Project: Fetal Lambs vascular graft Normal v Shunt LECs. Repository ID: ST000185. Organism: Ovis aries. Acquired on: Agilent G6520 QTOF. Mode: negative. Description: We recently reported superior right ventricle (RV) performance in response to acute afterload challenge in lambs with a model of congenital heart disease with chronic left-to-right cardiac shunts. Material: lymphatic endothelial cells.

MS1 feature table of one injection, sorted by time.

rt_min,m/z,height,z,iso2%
2.65,472.908,9.2e2,-,-
2.65,352.850,8.6e2,-,-
2.65,388.831,8.2e2,-,-
2.67,196.876,1.6e3,-,-
2.67,1006.023,1.3e3,1,-
2.67,396.846,1.3e3,-,-
2.67,458.920,1.1e3,-,-
2.67,262.933,1.1e3,-,-
2.67,326.189,1.1e3,-,-
2.67,138.029,1.0e3,-,-
2.67,827.986,9.8e2,-,-
2.67,338.971,9.7e2,-,-
2.67,520.929,9.7e2,-,-
2.67,1022.059,9.1e2,-,-
2.67,139.035,9.1e2,-,-
2.67,176.930,9.1e2,-,-
2.67,999.921,9.1e2,-,-
2.67,173.077,9.0e2,-,-
2.67,91.035,8.7e2,-,-
2.67,340.966,8.3e2,-,-
2.67,351.226,8.1e2,-,-
2.67,309.203,8.1e2,-,-
2.67,581.957,8.0e2,-,-
2.68,249.151,1.6e3,-,-
2.68,363.009,1.5e3,-,-
2.68,193.035,1.4e3,-,-
2.68,691.975,1.4e3,-,-
2.68,468.889,1.4e3,-,-
2.68,492.924,1.3e3,-,-
2.68,122.036,1.2e3,-,-
2.68,1036.071,1.2e3,-,-
2.68,176.986,1.2e3,-,-
2.68,115.037,1.1e3,-,-
2.68,125.096,1.1e3,-,-
2.68,857.978,1.0e3,-,-
2.68,518.947,1.0e3,-,-
2.68,207.902,1.0e3,-,-
2.68,421.886,9.7e2,-,-
2.68,327.246,8.2e2,-,-
2.68,445.918,8.1e2,-,-
2.70,418.891,1.4e3,-,-
2.70,445.193,1.4e3,1,-
2.70,110.977,1.3e3,-,-
2.70,202.026,1.2e3,-,-
2.70,352.856,1.1e3,-,-
2.70,503.951,9.1e2,-,-
2.70,127.001,8.3e2,-,-
2.70,465.217,8.0e2,-,-
2.72,844.946,1.5e3,-,-
2.72,241.216,1.1e3,-,-
2.73,438.858,1.4e3,-,-
2.73,944.938,1.2e3,-,-
2.73,150.001,9.0e2,-,-
2.75,744.949,1.6e3,-,-
2.75,295.227,1.2e3,-,-
2.75,258.917,1.0e3,-,-
2.75,396.214,8.2e2,-,-
2.77,694.954,1.5e3,-,-
2.77,544.966,1.2e3,-,-
2.77,249.977,9.8e2,-,-
2.77,532.937,9.4e2,-,-
2.77,442.928,9.3e2,-,-
2.77,130.991,9.1e2,-,-
2.78,644.958,1.1e3,-,-
2.78,380.973,1.0e3,-,-
2.78,530.962,8.7e2,-,-
2.80,277.202,1.2e3,-,-
2.82,323.012,1.2e3,-,-
2.83,194.983,9.2e2,-,-
2.85,480.961,1.1e3,-,-
2.85,482.939,1.0e3,-,-
2.85,208.074,1.0e3,-,-
2.85,594.963,9.5e2,-,-
2.85,245.037,9.0e2,-,-
2.85,241.973,8.8e2,-,-
2.85,188.999,8.5e2,-,-
2.87,181.000,1.1e3,-,-
2.87,223.022,8.9e2,-,-
2.90,420.883,1.0e3,-,-
2.90,249.155,9.4e2,-,-
2.90,258.919,8.1e2,-,-
2.92,243.967,1.3e3,-,-
2.92,323.005,1.0e3,-,-
2.92,350.844,9.1e2,-,-
2.92,222.024,8.9e2,-,-
2.92,396.222,8.8e2,-,-
2.92,468.899,8.4e2,-,-
2.93,436.863,1.4e3,-,-
2.93,470.895,9.3e2,-,-
2.95,176.983,8.2e2,-,-
2.97,233.043,1.3e3,-,-
2.97,152.037,8.5e2,-,-
2.97,420.875,8.5e2,-,-
2.97,288.973,8.3e2,-,-
2.97,176.926,8.3e2,-,-
2.98,280.987,1.4e3,-,-
2.98,186.969,1.3e3,-,-
2.98,330.980,1.2e3,-,-
2.98,380.973,8.8e2,-,-
2.98,134.974,8.7e2,-,-
3.00,180.999,1.2e3,-,-
3.00,285.039,1.1e3,-,-
3.00,172.830,9.2e2,-,-
3.00,209.066,9.1e2,-,-
3.00,894.947,8.0e2,-,-
3.02,165.002,1.0e3,-,-
3.03,412.847,1.4e3,-,-
3.03,978.981,1.3e3,-,-
3.03,365.016,8.7e2,-,-
3.05,218.924,1.1e3,-,-
3.05,344.974,1.1e3,-,-
3.05,422.846,1.0e3,-,-
3.05,161.003,9.6e2,-,-
3.05,262.930,8.4e2,-,-
3.05,404.979,8.2e2,-,-
3.07,402.978,8.9e2,-,-
3.07,434.889,8.3e2,-,-
3.08,445.187,1.3e3,-,-
3.08,252.900,1.1e3,-,-
3.08,194.983,9.3e2,-,-
3.08,155.946,8.3e2,-,-
3.10,174.958,1.0e3,-,-
3.10,156.950,9.4e2,-,-
3.12,256.898,1.3e3,-,-
3.12,438.854,1.3e3,-,-
3.12,196.875,1.0e3,-,-
3.13,866.997,1.3e3,-,-
3.13,406.868,1.1e3,-,-
3.13,350.850,9.8e2,-,-
3.13,744.952,8.3e2,-,-
3.15,230.986,1.5e3,-,-
3.15,323.010,1.2e3,-,-
3.15,249.974,1.1e3,-,-
3.15,396.219,9.3e2,-,-
3.15,482.945,8.0e2,-,-
3.17,422.857,9.7e2,-,-
3.18,319.229,1.5e3,-,-
3.18,339.205,1.0e3,-,-
3.20,174.955,1.1e3,-,-
3.20,191.010,8.3e2,-,-
3.20,253.024,8.2e2,-,-
3.22,245.039,1.6e3,-,-
3.22,361.006,1.0e3,-,-
3.22,209.005,9.9e2,-,-
3.22,286.978,9.1e2,-,-
3.23,444.928,8.1e2,-,-
3.25,434.880,1.0e3,-,-
3.25,780.028,1.0e3,-,-
3.25,189.004,9.8e2,-,-
3.27,188.938,8.4e2,-,-
3.28,216.927,1.1e3,-,-
3.28,277.209,1.1e3,-,-
3.28,253.029,8.4e2,-,-
3.32,395.246,1.1e3,-,-
3.32,365.016,9.2e2,-,-
3.32,352.850,8.7e2,-,-
3.32,303.991,8.5e2,-,-
3.32,466.887,8.2e2,-,-
3.33,138.019,1.1e3,-,-
3.33,335.225,1.1e3,-,-
3.33,445.188,1.1e3,-,-
3.33,434.886,9.6e2,-,-
3.33,439.271,9.3e2,-,-
3.35,420.868,9.4e2,-,-
3.35,220.925,8.4e2,-,-
3.37,174.954,8.9e2,-,-
3.38,351.224,1.6e3,-,-
3.38,381.232,1.6e3,-,-
3.40,252.903,1.2e3,-,-
3.40,412.839,1.1e3,-,-
3.40,470.888,9.5e2,-,-
3.40,249.153,9.1e2,-,-
3.40,209.068,8.7e2,-,-
3.42,130.992,1.3e3,-,-
3.42,438.860,1.2e3,-,-
3.42,241.970,1.1e3,-,-
3.42,361.010,1.0e3,-,-
3.42,363.005,8.5e2,-,-
3.42,465.300,8.3e2,-,-
3.43,176.984,9.4e2,-,-
3.43,297.244,8.5e2,-,-
3.45,377.236,1.4e3,-,-
3.45,249.975,1.2e3,-,-
3.45,425.255,1.2e3,-,-
3.45,241.974,9.3e2,-,-
3.45,323.196,9.2e2,-,-
3.45,468.902,8.7e2,-,-
3.45,209.002,8.4e2,-,-
3.47,216.925,1.4e3,-,-
3.47,180.995,1.3e3,-,-
3.47,438.853,1.3e3,-,-
3.47,323.190,1.1e3,-,-
3.47,466.894,8.1e2,-,-
3.48,468.886,1.0e3,-,-
3.48,249.150,1.0e3,-,-
3.50,245.040,1.6e3,-,-
3.50,253.030,9.4e2,-,-
3.52,397.223,1.6e3,-,-
3.52,243.968,1.3e3,-,-
3.52,188.936,8.3e2,-,-
3.53,269.246,1.2e3,-,-
3.53,253.026,9.9e2,-,-
3.53,342.961,9.4e2,-,-
3.55,434.879,1.0e3,-,-
3.55,209.072,9.6e2,-,-
3.55,156.952,9.1e2,-,-
3.55,485.276,8.7e2,-,-
3.57,233.040,1.6e3,-,-
3.57,256.898,1.2e3,-,-
3.57,434.887,9.8e2,-,-
3.57,396.849,9.5e2,-,-
3.57,185.152,9.2e2,-,-
3.57,388.819,9.1e2,-,-
3.57,98.954,9.0e2,-,-
3.57,414.824,8.8e2,-,-
3.57,1022.057,8.7e2,-,-
3.58,245.037,1.4e3,-,-
3.58,381.372,1.3e3,-,-
3.58,406.863,9.5e2,-,-
3.58,297.243,9.1e2,-,-
3.58,395.387,9.1e2,-,-
3.60,445.198,1.2e3,-,-
3.60,173.959,8.4e2,-,-
3.60,482.940,8.0e2,-,-
3.62,188.008,8.7e2,-,-
3.63,194.886,1.3e3,-,-
3.63,436.868,1.0e3,-,-
3.65,192.884,1.5e3,-,-
3.65,267.144,9.2e2,-,-
3.65,191.012,8.9e2,-,-
3.67,280.940,9.0e2,-,-
3.67,134.974,8.6e2,-,-
3.67,330.979,8.4e2,-,-
3.67,353.337,8.3e2,-,-
3.68,283.065,1.2e3,-,-
3.68,406.867,1.0e3,-,-
3.68,365.014,8.2e2,-,-
3.68,422.862,8.1e2,-,-
3.70,367.358,1.7e3,-,-
3.70,218.926,1.3e3,-,-
3.70,486.949,8.3e2,-,-
3.72,544.964,1.1e3,-,-
3.72,181.003,1.0e3,-,-
3.72,174.960,9.4e2,-,-
3.72,267.148,9.0e2,-,-
3.73,208.070,1.6e3,-,-
3.73,353.344,1.2e3,-,-
3.73,361.007,1.2e3,-,-
3.73,241.972,9.2e2,-,-
3.73,143.017,8.5e2,-,-
3.73,473.230,8.2e2,-,-
3.75,165.003,1.1e3,-,-
3.75,440.850,1.0e3,-,-
3.77,189.003,9.3e2,-,-
3.78,183.004,9.3e2,-,-
3.78,156.950,8.2e2,-,-
3.80,881.022,1.4e3,-,-
3.80,176.988,9.8e2,-,-
3.80,414.829,8.7e2,-,-
3.82,194.887,1.3e3,-,-
3.82,323.010,1.0e3,-,-
3.82,152.037,1.0e3,-,-
3.82,363.010,9.1e2,-,-
3.82,176.929,9.0e2,-,-
3.82,183.008,8.0e2,-,-
3.83,445.186,1.2e3,-,-
3.83,249.974,1.2e3,-,-
3.83,325.308,1.1e3,-,-
3.83,422.854,9.5e2,-,-
3.83,420.878,9.1e2,-,-
3.83,365.020,8.1e2,-,-
3.85,247.054,1.4e3,-,-
3.87,280.991,1.3e3,-,-
3.87,484.942,9.9e2,-,-
3.87,418.885,8.4e2,-,-
3.87,432.901,8.4e2,-,-
3.87,1016.980,8.2e2,-,-
3.90,276.947,1.6e3,-,-
3.90,203.018,1.5e3,-,-
3.90,969.005,1.4e3,-,-
3.90,312.171,1.4e3,-,-
3.90,295.226,1.1e3,-,-
3.90,209.071,1.1e3,-,-
3.90,161.000,9.1e2,-,-
3.92,202.029,1.3e3,-,-
3.92,352.851,9.5e2,-,-
3.92,286.972,8.6e2,-,-
3.92,446.890,8.3e2,-,-
3.93,420.864,8.2e2,-,-
3.95,220.922,9.5e2,-,-
3.95,486.942,8.7e2,-,-
3.97,286.978,9.8e2,-,-
3.97,414.834,8.6e2,-,-
3.97,394.847,8.5e2,-,-
3.98,436.860,1.2e3,-,-
3.98,209.066,8.2e2,-,-
4.00,252.902,1.5e3,-,-
4.00,129.056,8.5e2,-,-
4.00,363.006,8.4e2,-,-
4.02,303.988,8.5e2,-,-
4.03,1042.031,9.6e2,-,-
4.03,440.856,9.0e2,-,-
4.03,342.964,8.9e2,-,-
4.03,430.956,8.7e2,-,-
4.03,401.235,8.1e2,-,-
4.05,235.181,1.2e3,-,-
4.05,170.832,1.1e3,-,-
4.05,184.961,1.0e3,-,-
4.05,434.886,1.0e3,-,-
4.07,230.985,1.4e3,-,-
4.07,177.038,1.0e3,-,-
4.07,253.026,8.3e2,-,-
4.08,412.840,9.2e2,-,-
4.12,174.955,9.6e2,-,-
4.12,420.878,8.1e2,-,-
4.13,408.862,1.5e3,-,-
4.13,470.894,9.7e2,-,-
4.13,342.960,9.5e2,-,-
4.13,386.819,9.1e2,-,-
4.13,271.089,8.1e2,-,-
4.15,218.927,1.4e3,-,-
4.15,365.268,1.3e3,-,-
4.15,165.003,1.1e3,-,-
4.17,177.042,1.2e3,-,-
4.17,196.877,1.1e3,-,-
4.17,156.953,8.2e2,-,-
4.18,293.184,1.4e3,-,-
4.18,323.003,8.6e2,-,-
4.20,380.255,1.3e3,-,-
4.20,436.861,1.3e3,-,-
4.20,302.218,8.5e2,-,-
4.20,189.001,8.2e2,-,-
4.22,209.072,9.4e2,-,-
4.22,424.842,8.6e2,-,-
4.23,187.002,1.5e3,-,-
4.23,286.974,1.1e3,-,-
4.23,321.213,8.1e2,-,-
4.25,365.263,1.4e3,-,-
4.25,220.928,8.8e2,-,-
4.25,472.897,8.5e2,-,-
4.27,201.110,1.4e3,-,-
4.27,443.253,9.9e2,-,-
4.27,480.968,9.5e2,-,-
4.27,191.011,8.7e2,-,-
4.28,323.011,1.1e3,-,-
4.28,286.273,8.7e2,-,-
4.30,484.934,1.0e3,-,-
4.30,253.092,8.2e2,-,-
4.32,319.229,1.4e3,-,-
4.32,252.099,1.1e3,-,-
4.32,438.857,1.1e3,-,-
4.32,401.239,9.4e2,-,-
4.32,177.045,8.5e2,-,-
4.33,194.883,1.5e3,-,-
4.33,367.243,1.2e3,-,-
4.33,445.187,1.1e3,-,-
4.33,434.882,9.6e2,-,-
4.33,470.892,8.8e2,-,-
4.35,408.860,1.6e3,-,-
4.35,406.865,1.2e3,-,-
4.35,544.964,1.1e3,-,-
4.35,422.858,1.0e3,-,-
4.35,855.979,9.4e2,-,-
4.35,440.851,8.1e2,-,-
4.37,280.235,1.6e3,-,-
4.37,424.838,9.6e2,-,-
4.37,188.941,9.1e2,-,-
4.37,330.983,8.3e2,-,-
4.37,498.885,8.2e2,-,-
4.37,222.028,8.1e2,-,-
4.38,330.977,9.3e2,-,-
4.38,482.939,8.7e2,-,-
4.40,216.924,1.4e3,-,-
4.40,706.990,1.2e3,-,-
4.40,1186.150,8.5e2,-,-
4.42,172.830,9.1e2,-,-
4.43,436.865,1.2e3,-,-
4.43,158.920,8.7e2,-,-
4.43,241.973,8.2e2,-,-
4.45,278.944,1.4e3,-,-
4.45,194.984,1.0e3,-,-
4.45,186.968,9.2e2,-,-
4.45,766.011,8.3e2,-,-
4.47,445.196,1.2e3,1,-
4.47,352.853,9.1e2,-,-
4.48,243.969,1.4e3,-,-
4.50,361.008,1.0e3,-,-
4.50,338.967,9.0e2,-,-
4.50,160.916,8.9e2,-,-
4.52,444.936,8.4e2,-,-
4.53,202.987,1.6e3,-,-
4.53,285.089,1.4e3,-,-
4.53,165.001,1.1e3,-,-
4.55,253.217,1.5e3,-,-
4.55,412.843,1.0e3,-,-
4.57,285.101,1.6e3,-,-
4.57,295.227,1.6e3,-,-
4.57,249.147,8.7e2,-,-
4.58,323.012,1.1e3,-,-
4.58,185.152,9.5e2,-,-
